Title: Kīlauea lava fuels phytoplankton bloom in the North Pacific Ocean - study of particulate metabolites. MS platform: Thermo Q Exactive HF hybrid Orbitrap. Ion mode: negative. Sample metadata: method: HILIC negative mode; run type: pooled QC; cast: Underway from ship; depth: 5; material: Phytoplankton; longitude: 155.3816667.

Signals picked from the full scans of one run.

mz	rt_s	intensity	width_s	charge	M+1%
205.1594	25	3.8e5	511	-	-
106.0399	32	4.3e5	6	-	-
60.9830	33	5.9e5	16	-	-
61.9871	38	3.3e6	8	-	-
61.1146	40	4.0e5	10	-	-
106.0399	40	4.0e5	4	-	-
212.0747	42	1.1e8	71	1	11
61.9871	44	3.5e6	5	-	-
60.0080	46	1.3e6	197	1	8
106.0399	50	2.3e6	4	-	-
83.0239	50	4.9e5	7	-	-
107.0352	50	4.9e5	6	-	-
61.9871	54	3.3e6	17	-	-
61.0015	54	5.4e5	6	-	-
96.9763	56	4.0e5	61	-	-
60.9830	62	5.7e5	8	-	-
106.0399	64	2.9e6	4	-	-
83.0239	64	7.6e5	4	-	-
61.0010	64	5.2e5	14	-	-
109.0396	64	4.5e5	8	-	-
61.1145	69	3.9e5	7	-	-
61.9871	70	3.3e6	5	-	-
114.9352	70	7.6e5	42	-	-
60.9830	72	6.2e5	20	-	-
106.0400	72	4.8e5	5	-	-
114.9351	74	7.7e5	8	-	-
76.9688	76	2.0e6	106	-	-
61.1146	76	3.7e5	8	-	-
61.0017	84	5.2e5	5	-	-
399.0316	88	4.4e5	5	-	-
106.0399	91	4.7e5	8	-	-
144.9638	93	6.2e5	5	-	-
277.1448	94	5.3e5	6	-	-
60.8694	94	3.9e5	44	-	-
376.2167	95	7.1e5	5	1	19
227.2014	95	4.3e5	7	1	21
293.1762	96	8.8e5	7	1	21
199.1699	97	7.2e5	7	-	-
214.0804	98	3.7e5	28	-	-
60.9829	99	5.6e5	15	-	-
171.1384	101	6.0e5	6	-	-
186.1543	102	5.5e5	6	-	-
172.1385	105	1.4e6	5	-	-
157.1226	105	1.3e6	5	1	8
60.9829	105	5.5e5	8	-	-
61.9871	105	3.7e6	37	-	-
106.0400	109	6.4e5	4	-	-
143.1068	110	7.2e5	5	-	-
61.0006	111	5.9e5	121	-	-
277.9099	112	5.7e5	7	2	19
276.9110	112	4.7e5	7	-	-
61.9871	113	3.4e6	10	-	-
60.9830	116	6.0e5	10	-	-
61.9871	120	3.5e6	14	-	-
129.0911	120	4.7e5	6	-	-
242.1762	120	4.3e5	6	-	-
207.0118	121	4.2e5	5	-	-
255.2332	123	1.4e6	448	-	-
283.2646	123	1.3e6	420	-	-
114.9352	123	7.6e5	56	-	-
383.0964	126	6.4e5	7	1	16
115.0754	132	2.4e6	5	1	7
171.0114	133	3.7e5	5	-	-
91.0209	135	6.5e6	5	1	3
74.9896	135	1.0e6	5	-	-
237.1245	136	1.7e6	125	1	17
106.0399	136	4.2e5	6	-	-
131.0704	136	4.1e5	3	-	-
210.0593	136	3.8e5	36	-	-
60.9829	137	6.4e5	15	-	-
265.1576	137	3.7e5	5	-	-
101.0597	138	1.0e6	4	-	-
169.0080	138	4.5e5	7	-	-
74.9926	138	3.7e5	19	-	-
61.9871	139	3.6e6	4	-	-
87.0440	139	3.8e5	177	-	-
209.0453	139	3.6e5	7	-	-
60.9815	141	4.5e5	7	-	-
61.1146	144	3.9e5	10	-	-
60.8694	144	3.7e5	9	-	-
61.9871	146	3.7e6	9	-	-
106.0399	151	6.3e5	4	-	-
60.9832	152	6.0e5	16	-	-
170.9962	154	5.3e5	276	-	-
121.0285	156	1.8e6	13	-	-
106.0400	158	7.1e5	6	-	-
61.0007	160	6.0e5	22	-	-
121.0284	161	1.8e6	8	-	-
61.9871	163	3.3e6	9	-	-
60.9831	165	5.6e5	15	-	-
96.9763	171	3.7e5	102	-	-
61.9871	172	3.5e6	5	-	-
124.9904	179	3.2e6	12	-	-
96.9590	179	2.4e6	12	-	-
337.9065	180	2.1e6	368	-	-
60.9830	180	6.1e5	26	-	-
61.1146	180	3.8e5	17	-	-
60.8694	180	3.8e5	16	-	-
61.9871	181	3.5e6	9	-	-
114.9352	181	8.4e5	50	-	-
116.9334	182	4.1e5	58	-	-
61.9871	185	3.0e6	5	-	-
121.0285	190	2.9e6	26	1	8
61.9871	191	3.2e6	8	-	-
61.1145	191	3.7e5	8	-	-
106.0400	192	6.7e5	4	-	-
83.0239	192	4.3e5	5	-	-
61.9871	199	3.0e6	4	-	-
61.1146	201	3.7e5	22	-	-
61.9871	202	3.4e6	8	-	-
106.0399	208	1.8e6	4	-	-
83.0239	208	6.8e5	5	-	-
107.0352	208	4.5e5	4	-	-
60.9830	211	5.9e5	34	-	-
61.9871	222	3.2e6	14	-	-
169.0692	222	5.8e5	8	-	-
106.0399	222	5.8e5	4	-	-
83.0239	222	3.7e5	9	-	-
61.1145	225	3.7e5	13	-	-
60.8694	225	3.6e5	18	-	-
60.9832	226	5.2e5	8	-	-
61.0010	226	5.0e5	13	-	-
61.9871	232	3.1e6	10	-	-
61.9871	238	3.7e6	8	-	-
60.9821	238	4.8e5	5	-	-
61.1146	239	4.1e5	18	-	-
60.8704	239	3.8e5	6	-	-
60.9829	242	5.5e5	21	-	-
61.9871	242	3.1e6	4	-	-
110.9746	243	1.1e6	6	-	-
61.9871	247	3.5e6	4	-	-
110.9747	247	1.1e6	9	-	-
106.0400	247	6.0e5	6	-	-
61.0006	251	6.2e5	65	-	-
82.9530	254	5.2e5	11	-	-
61.1143	257	3.9e5	5	-	-
60.8705	257	3.7e5	8	-	-
61.9871	258	4.4e6	10	-	-
186.0065	259	6.1e5	23	-	-
261.0965	260	4.7e5	27	-	-
60.9831	263	5.8e5	13	-	-
60.0080	266	1.2e6	161	-	-
61.9871	267	3.1e6	12	-	-
61.1146	268	3.9e5	19	-	-
60.8694	269	3.7e5	27	-	-
60.9830	273	5.8e5	18	-	-
139.0315	275	1.1e6	26	1	6
106.0400	275	7.7e5	7	-	-
134.0463	281	1.7e6	34	-	-
61.0007	282	6.4e5	37	-	-
61.1146	286	4.4e5	11	-	-
61.9871	290	3.1e6	28	-	-
106.0399	292	5.9e5	4	-	-
95.9790	293	5.8e5	284	-	-
61.1146	296	3.6e5	25	-	-
61.9871	304	3.6e6	7	-	-
316.7395	306	1.1e6	8	-	-
106.0400	306	1.0e6	4	-	-
126.9040	307	2.0e7	10	-	-
318.7376	307	4.0e5	10	-	-
60.9830	310	6.1e5	37	-	-
71.0126	311	1.2e6	39	-	-
106.0399	311	4.8e5	4	-	-
96.9764	313	3.9e5	97	-	-
210.0593	314	3.9e5	30	-	-
61.9871	315	1.3e7	16	-	-
235.9536	315	3.6e5	14	-	-
61.0010	321	4.7e5	14	-	-
106.0399	324	1.5e6	4	-	-
107.0352	324	7.3e5	5	-	-
60.9829	334	5.6e5	9	-	-
180.0937	336	4.1e5	26	-	-
116.9275	337	1.7e6	114	-	-
179.0869	338	2.8e6	27	1	7
61.0006	339	5.8e5	47	-	-
60.9830	342	4.9e5	7	-	-
111.0189	343	3.6e5	29	-	-
96.9764	343	4.2e5	22	-	-
114.9352	344	7.5e5	203	-	-
106.0400	349	6.4e5	8	-	-
60.9831	350	5.4e5	9	-	-
61.9871	356	3.3e6	12	-	-
60.9831	358	6.5e5	12	-	-
61.0012	361	4.1e5	5	-	-
61.9871	364	3.5e6	12	-	-
61.9871	371	3.3e6	8	-	-
94.9795	373	1.5e7	507	-	-
61.0006	373	5.6e5	25	-	-
60.9829	374	6.3e5	11	-	-
106.0400	374	5.6e5	4	-	-
60.9830	379	5.4e5	5	-	-
60.9827	383	4.9e5	9	-	-
61.1145	384	3.8e5	22	-	-
79.9562	385	3.6e5	31	-	-
89.0232	386	4.1e5	43	-	-
106.0400	387	5.6e5	7	-	-
60.9830	393	5.5e5	10	-	-
135.0303	395	6.1e5	22	-	-
60.9830	397	5.6e5	5	-	-
106.0400	399	2.0e6	5	-	-
107.0352	399	5.9e5	8	-	-
83.0239	399	4.9e5	4	-	-
61.9871	401	3.8e6	10	-	-
61.1146	401	3.7e5	38	-	-
60.9830	404	6.1e5	17	-	-
96.9764	405	4.1e5	30	-	-
106.0399	409	6.1e5	5	-	-
61.9871	411	3.4e6	8	-	-
96.9764	417	3.7e5	8	-	-
61.9871	418	3.3e6	6	-	-
60.9827	424	5.0e5	17	-	-
232.9247	424	4.6e5	25	-	-
61.9871	426	3.5e6	7	-	-
96.9764	429	4.0e5	10	-	-
61.9871	430	3.8e6	5	-	-
61.9871	436	3.4e6	7	-	-
166.0536	442	5.4e6	549	-	-
61.9871	442	5.2e6	15	-	-
239.1401	442	3.8e5	132	-	-
339.9045	444	9.9e5	368	-	-
169.0976	444	4.3e5	27	-	-
61.9952	445	6.2e6	578	-	-
126.9971	445	4.5e6	32	-	-
79.9561	445	5.0e5	28	-	-
116.0706	445	4.0e5	17	-	-
60.9919	446	4.1e8	577	1	0
124.9904	446	9.1e6	30	1	3
76.9688	446	2.8e6	389	-	-
96.9764	447	5.0e5	27	-	-
106.0400	449	2.3e6	4	-	-
60.8695	449	4.0e5	33	-	-
128.0343	450	2.4e6	12	-	-
60.0079	452	1.6e6	172	-	-
74.9926	454	8.2e5	45	-	-
60.9831	454	6.8e5	10	-	-
106.0399	458	7.7e5	5	-	-
162.0414	458	3.7e5	23	-	-
61.9871	458	3.3e6	9	-	-
95.9790	459	7.3e5	222	-	-
61.1144	460	4.2e5	4	-	-
139.0156	461	8.6e5	13	-	-
62.9961	463	4.8e6	576	-	-
61.1147	464	4.0e5	8	-	-
61.9871	468	3.4e6	11	-	-
60.9830	469	6.7e5	29	-	-
106.0400	472	1.4e6	5	-	-
107.0352	472	4.4e5	8	-	-
80.9640	475	6.6e5	78	-	-
106.0399	476	4.6e5	6	-	-
61.9871	478	3.6e6	7	-	-
172.9573	481	3.4e6	177	-	-
61.0007	481	6.5e5	33	-	-
96.9763	481	4.2e5	5	-	-
123.9010	482	3.8e5	59	-	-
106.0398	484	5.4e5	3	-	-
61.9871	485	3.7e6	23	-	-
232.9247	487	4.1e5	46	-	-
154.9466	489	2.3e6	172	-	-
180.0521	489	3.7e5	13	-	-
208.9342	490	3.6e5	47	-	-
173.9569	491	3.7e5	91	-	-
154.9465	495	2.1e6	5	-	-
170.9962	495	7.9e5	128	-	-
96.9763	496	4.5e5	30	-	-
60.9830	498	5.7e5	18	-	-
248.9734	500	5.2e7	477	1	2
560.8763	500	1.2e6	4	-	-
562.8745	500	6.5e5	4	-	-
160.0971	502	3.6e5	15	-	-
150.0413	503	1.7e6	12	1	6
332.8596	505	4.3e5	57	-	-
184.8223	509	1.2e6	15	-	-
106.0400	510	2.4e6	4	-	-
107.0352	510	7.3e5	8	-	-
83.0239	510	6.5e5	5	-	-
109.0396	510	4.7e5	8	-	-
76.9688	511	2.0e6	79	-	-
303.6815	511	1.3e6	49	-	-
158.8443	514	5.3e5	38	-	-
180.8415	516	1.4e6	41	-	-
392.8198	516	1.2e6	42	-	-
160.8422	516	1.0e6	38	-	-
252.8842	517	2.0e6	53	-	-
178.8435	517	1.3e6	40	-	-
390.8217	517	8.6e5	42	-	-
60.9829	517	6.2e5	14	-	-
162.8402	517	4.8e5	37	-	-
292.0050	518	3.9e5	18	-	-
61.1147	521	3.7e5	11	-	-
265.7376	525	1.7e6	27	-	-
263.7396	525	1.7e6	28	-	-
220.7665	525	4.4e5	29	-	-
140.9183	526	3.6e6	38	-	-
254.8822	526	2.1e6	52	-	-
60.8694	527	3.8e5	15	-	-
224.7627	528	8.0e5	31	-	-
268.7324	528	6.2e5	27	-	-
142.9163	528	3.9e6	37	-	-
80.9156	529	8.3e7	35	-	-
78.9177	529	6.9e7	35	-	-
262.7388	529	1.4e7	28	-	-
260.7408	529	4.6e6	28	-	-
296.6890	529	3.8e5	39	-	-
305.6795	530	6.7e5	50	-	-
267.7356	530	6.5e5	27	-	-
264.7367	532	1.5e7	28	-	-
222.7647	533	1.1e6	29	-	-
266.7346	534	5.9e6	28	-	-
261.7416	534	6.5e5	26	-	-
60.9829	537	5.7e5	21	-	-
106.0399	539	1.1e6	6	-	-
60.9816	539	4.5e5	5	-	-
298.6866	540	3.9e5	38	-	-
60.8694	540	3.7e5	5	-	-
182.8244	543	2.4e6	12	-	-
180.8264	543	1.3e6	14	-	-
167.8508	544	5.6e5	51	-	-
61.1146	544	3.7e5	15	-	-
169.8489	546	7.6e5	51	-	-
337.9064	549	1.4e6	13	-	-
90.9702	550	7.8e5	106	-	-
339.9045	550	5.8e5	14	-	-
330.8619	550	3.9e5	17	1	17
106.0399	551	5.8e5	4	-	-
116.9275	554	4.4e5	13	-	-
74.9926	555	1.8e6	107	-	-
346.8721	555	9.1e5	9	-	-
123.9010	555	6.4e5	12	-	-
348.8699	556	7.5e5	8	-	-
167.8360	561	5.7e5	23	-	-
106.0399	562	8.1e5	5	-	-
169.8332	564	6.7e5	20	-	-
171.8308	564	3.9e5	22	-	-
136.8907	568	5.3e5	48	-	-
60.9830	568	4.5e5	22	-	-
132.8669	569	2.5e6	5	-	-
134.8641	569	1.7e6	55	-	-
129.8920	569	1.4e6	6	-	-
96.9686	569	7.1e5	8	-	-
134.8936	571	1.7e6	44	-	-
155.9103	572	2.2e6	12	1	12
217.0296	572	3.8e5	14	-	-
106.0399	573	2.2e6	4	-	-
215.0325	573	1.1e6	16	-	-
107.0352	573	6.2e5	4	-	-
83.0239	573	5.7e5	4	-	-
159.9046	573	4.3e5	21	-	-
129.8919	574	2.6e6	5	-	-
136.8622	575	6.9e5	54	-	-
174.8386	575	4.5e5	25	-	-
132.8669	578	2.2e6	44	-	-
155.9103	578	1.6e6	24	-	-
230.9039	578	7.0e5	15	1	19
224.8118	580	1.0e6	19	1	25
222.8147	580	5.4e5	16	1	24
92.9588	581	5.5e5	57	-	-
144.8687	581	4.1e5	10	-	-
78.9177	584	1.0e6	40	-	-
166.0363	584	3.7e5	12	-	-
208.9343	585	3.4e6	35	-	-
210.9314	587	1.3e6	31	-	-
209.9338	587	3.8e5	28	-	-
106.0399	588	1.4e6	4	-	-
154.9465	588	3.7e5	59	-	-
312.9087	589	5.7e5	26	-	-
330.9194	589	3.9e5	40	1	34
258.9212	589	3.8e5	42	-	-
214.9368	591	6.1e5	14	1	13
172.9573	591	4.9e5	61	-	-
286.9123	593	1.9e6	42	-	-
288.9093	593	8.4e5	41	-	-
212.9397	593	8.1e5	13	-	-
232.9246	594	2.2e6	50	-	-
310.9025	594	3.7e5	48	-	-
155.0011	596	1.2e6	15	-	-
338.0059	600	7.2e5	8	1	21
364.8896	600	5.3e5	46	-	-
244.0827	601	7.9e6	9	1	12
150.0552	601	4.3e5	9	-	-
92.9268	603	8.1e5	22	-	-
106.0400	608	5.8e5	7	-	-
133.8860	609	2.3e6	32	-	-
62.9961	611	9.7e5	4	-	-
106.0400	613	1.1e6	4	-	-
62.9961	614	9.0e5	18	-	-
217.0482	614	2.1e6	14	1	7
246.0573	614	9.8e5	74	-	-
289.0700	614	9.5e5	16	-	-
248.0544	618	3.7e5	71	-	-
160.8414	619	1.7e7	7	-	-
80.9156	619	1.2e6	9	-	-
164.8387	619	1.2e6	4	-	-
61.9871	619	1.0e6	8	-	-
166.8350	619	6.0e5	4	-	-
196.0645	619	5.4e5	67	-	-
292.8918	619	4.3e5	50	-	-
244.0827	619	3.8e5	5	-	-
133.8860	620	2.4e6	11	-	-
94.9239	620	7.0e5	35	-	-
98.9657	623	7.2e5	49	-	-
